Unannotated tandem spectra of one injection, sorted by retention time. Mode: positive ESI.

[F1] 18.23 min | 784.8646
mass,Abund [%]
767.3928,25
766.5818,65
765.7401,26
764.7025,39
763.8055,29
760.6564,27
751.5849,32
747.4774,41
746.2460,27
741.8356,25
737.5056,50
736.5966,26
736.2226,30
723.5416,30
706.2306,32
679.8579,27
654.5895,37
643.4729,54
613.3753,26
600.2244,25
599.4633,100
529.3696,31

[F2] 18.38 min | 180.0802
mass,Abund [%]
166.1156,10
165.1651,27
160.9874,41
159.9303,100
153.0053,16
147.9621,41
147.1461,7
137.8577,18
136.9283,14
120.0324,38

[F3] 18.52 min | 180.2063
mass,Abund [%]
177.9271,4
177.7977,8
160.8942,11
159.9560,100
158.9642,23
155.9132,23
153.0229,12
147.9235,5
139.8656,11
137.8969,7
133.0457,6
123.0844,7
119.9811,18

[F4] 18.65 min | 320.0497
mass,Abund [%]
317.3685,3
305.0845,4
301.2514,5
301.0122,4
300.3301,4
299.8071,3
297.8421,3
295.8591,3
291.7893,4
291.1657,4
290.9224,11
290.0760,100
288.0443,3
283.0851,3
272.9900,6
272.0778,9
191.9191,17
190.0168,12
161.9734,31
160.9281,3
150.0099,5
149.1120,3

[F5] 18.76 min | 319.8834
mass,Abund [%]
318.0881,4
313.8046,3
300.2271,4
299.8563,5
297.8026,7
297.3506,5
295.8617,5
294.8368,5
291.8326,9
290.0906,100
287.9824,5
287.0296,9
283.1724,3
272.0710,4
244.1079,7
191.9644,16
190.0205,14
175.1894,3
174.0039,4
161.9878,21
160.9357,4
150.0396,5

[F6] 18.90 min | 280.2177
mass,Abund [%]
276.8729,6
276.0124,6
264.9057,4
262.1551,4
252.0513,3
248.0899,10
220.1495,4
207.0971,3
204.9689,4
188.0208,3
184.0320,4
182.0467,22
181.1093,4
180.0494,100
176.0435,5
168.0060,5
162.0390,4
153.0213,20
150.0060,4
147.9738,6
121.0376,3
119.9924,4

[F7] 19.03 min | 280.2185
mass,Abund [%]
276.9567,6
275.9694,8
265.0080,3
262.0823,3
257.8143,3
252.0643,8
249.0991,8
248.0952,9
230.0717,6
204.9999,4
181.9954,15
180.0251,100
179.0516,3
177.9302,4
168.0477,3
162.0679,3
154.0192,3
152.9789,10
150.0628,4
139.0326,3
138.0410,3
120.0726,5

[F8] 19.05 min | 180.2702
mass,Abund [%]
177.9104,10
165.9592,18
161.9273,11
160.9203,32
159.9586,100
158.8293,37
156.0219,7
153.0325,61
150.0219,15
148.8969,8
148.0111,13
136.9779,19
123.0833,4
120.0231,7
119.8744,16

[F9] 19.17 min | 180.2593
mass,Abund [%]
177.9934,2
161.9855,2
160.9505,14
159.9236,100
159.0365,2
158.9083,15
153.0896,22
120.0011,21

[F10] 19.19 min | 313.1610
mass,Abund [%]
299.8030,25
296.1490,25
295.1525,56
293.1380,17
277.1076,19
267.2291,38
266.0842,15
265.2691,23
257.2212,81
239.0177,17
237.2631,44
221.1542,18
208.9905,17
201.9281,21
161.1562,23
137.0579,28
123.0985,64
115.0841,16
113.1510,29
111.0986,22
109.0703,100
103.0749,19

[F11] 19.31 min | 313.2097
mass,Abund [%]
310.8103,23
309.8601,22
308.9024,19
296.2452,25
295.1700,27
293.7467,28
292.8674,23
270.1780,25
268.1858,40
257.0831,43
253.0519,28
246.0222,23
239.1024,42
236.9696,18
225.1596,21
219.1766,32
143.1064,23
139.0532,23
135.1687,49
125.0205,30
123.1490,22
109.1150,100

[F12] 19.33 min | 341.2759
mass,Abund [%]
335.1595,28
333.8657,25
324.2082,37
322.2629,39
321.1661,21
304.1399,32
303.2415,64
295.9635,28
286.3201,58
285.2930,100
283.1929,72
265.2005,48
249.2083,31
248.2918,24
247.1140,42
229.0556,46
215.0099,26
205.2094,42
195.1902,33
182.1288,24
165.1781,21
109.1208,43

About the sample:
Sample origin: Fungi
Acquired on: amaZon X
Preparation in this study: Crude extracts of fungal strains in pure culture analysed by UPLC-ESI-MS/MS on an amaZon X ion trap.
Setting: root endosphere isolate
Material: crude extract of pure fungal culture
Method: UPLC-ESI-MS/MS, amaZon X
Study: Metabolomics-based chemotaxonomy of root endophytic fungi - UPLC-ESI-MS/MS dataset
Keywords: Endophytes, Fungi
